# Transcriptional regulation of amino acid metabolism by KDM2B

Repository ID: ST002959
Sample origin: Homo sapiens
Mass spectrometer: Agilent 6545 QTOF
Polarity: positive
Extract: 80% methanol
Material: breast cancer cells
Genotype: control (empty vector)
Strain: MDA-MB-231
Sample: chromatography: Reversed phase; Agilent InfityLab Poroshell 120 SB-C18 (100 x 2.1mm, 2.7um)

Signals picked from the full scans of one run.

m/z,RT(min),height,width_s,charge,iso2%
139.1112,15.13,1.8e5,6,-,-
449.0986,15.14,2.2e5,5,-,-
223.0630,15.15,8.9e5,45,-,-
286.2366,15.15,2.1e5,9,-,-
325.2480,15.15,1.9e5,6,-,-
274.2003,15.17,7.8e5,6,-,-
527.0423,15.17,3.2e5,6,1,-
111.0804,15.17,2.6e5,87,-,-
183.1009,15.17,2.1e5,13,-,-
324.3073,15.17,1.9e5,3,-,-
267.2673,15.18,2.2e5,20,-,-
225.1840,15.19,6.8e5,13,-,-
262.2008,15.19,6.3e5,6,-,-
203.1425,15.19,2.2e5,3,-,-
101.0963,15.19,1.9e5,14,-,-
163.1114,15.22,7.7e5,6,1,-
301.1880,15.22,7.4e5,4,-,-
375.2179,15.22,4.8e5,24,-,-
117.1022,15.22,3.3e5,83,-,-
366.2746,15.22,2.9e5,4,-,-
673.6046,15.22,2.2e5,4,-,-
373.3762,15.22,1.9e5,20,-,-
396.4026,15.22,1.8e5,5,-,-
133.0792,15.24,1.5e6,106,-,-
318.2988,15.24,1.0e6,6,1,-
379.1306,15.24,1.0e6,4,1,10
297.0814,15.24,1.0e6,43,-,-
352.2952,15.24,7.5e5,4,-,-
302.2317,15.24,5.1e5,3,-,-
267.1951,15.24,3.7e5,3,-,-
285.2045,15.24,3.6e5,4,-,-
446.4371,15.24,2.9e5,4,-,-
197.1893,15.24,2.5e5,8,-,-
610.3149,15.24,1.9e5,4,1,-
147.0437,15.25,4.7e5,4,-,-
409.1299,15.25,3.2e5,4,-,-
167.1063,15.25,2.5e5,13,-,-
317.2674,15.25,1.8e5,23,-,-
191.0847,15.26,1.5e6,5,-,-
221.1167,15.26,1.3e6,4,1,-
203.1060,15.26,2.2e5,5,-,-
265.2155,15.26,1.9e5,58,-,-
395.1510,15.26,1.7e5,4,-,-
128.1068,15.27,4.2e5,170,-,-
294.2421,15.27,2.6e5,4,-,-
205.1617,15.27,1.8e5,40,-,-
236.0734,15.28,1.1e6,101,-,-
259.1897,15.28,8.0e5,5,-,-
273.2053,15.28,8.0e5,5,-,-
193.1583,15.28,5.4e5,8,-,-
276.2164,15.28,5.3e5,6,-,-
169.0855,15.28,2.6e5,30,-,-
167.1539,15.28,1.8e5,9,-,-
216.1952,15.29,3.6e5,13,-,-
181.1581,15.29,2.0e5,8,-,-
282.2056,15.30,3.9e5,3,-,-
187.1257,15.32,1.1e6,234,-,-
172.1519,15.32,5.8e5,162,-,-
327.0070,15.32,3.4e5,80,-,-
185.1644,15.32,2.6e5,50,-,-
411.1221,15.33,2.1e5,5,-,-
288.1951,15.34,3.9e5,48,-,-
267.2673,15.34,2.7e5,12,-,-
101.0599,15.34,2.3e5,15,-,-
374.3402,15.35,2.6e5,6,1,-
179.0631,15.36,8.7e5,251,-,-
373.3653,15.36,1.7e5,3,-,-
297.2887,15.37,9.9e5,8,1,-
274.2365,15.37,9.1e5,9,1,-
458.1800,15.37,8.8e5,5,1,-
214.0889,15.37,5.6e5,187,-,-
118.1226,15.37,2.8e5,34,-,-
302.2678,15.37,2.2e5,8,-,-
343.1528,15.39,1.4e6,6,1,-
181.0376,15.39,7.5e5,12,-,-
388.2109,15.39,2.0e5,7,-,-
284.2206,15.39,2.0e5,4,-,-
143.0699,15.39,2.0e5,5,-,-
197.1530,15.39,1.9e5,12,-,-
288.2160,15.41,4.7e5,5,-,-
281.2469,15.41,2.9e5,13,-,-
227.1996,15.42,4.2e5,62,-,-
301.2364,15.44,3.4e5,5,-,-
287.2208,15.44,2.6e5,7,-,-
203.1424,15.44,2.4e5,6,-,-
167.1062,15.44,1.9e5,13,-,-
270.2416,15.44,1.8e5,6,-,-
199.1797,15.45,7.3e5,122,-,-
186.9811,15.45,3.9e5,412,-,-
452.3207,15.45,3.5e5,4,1,-
324.3073,15.45,3.1e5,12,-,-
200.2001,15.45,2.5e5,7,-,-
327.2520,15.45,2.2e5,17,-,-
183.1009,15.45,2.0e5,26,-,-
307.2009,15.47,1.4e6,4,1,-
221.1526,15.47,9.9e5,5,1,-
426.3200,15.47,3.5e5,4,-,-
443.1119,15.47,2.9e5,6,1,-
299.2319,15.49,4.9e5,6,-,-
104.0755,15.49,2.9e5,10,-,-
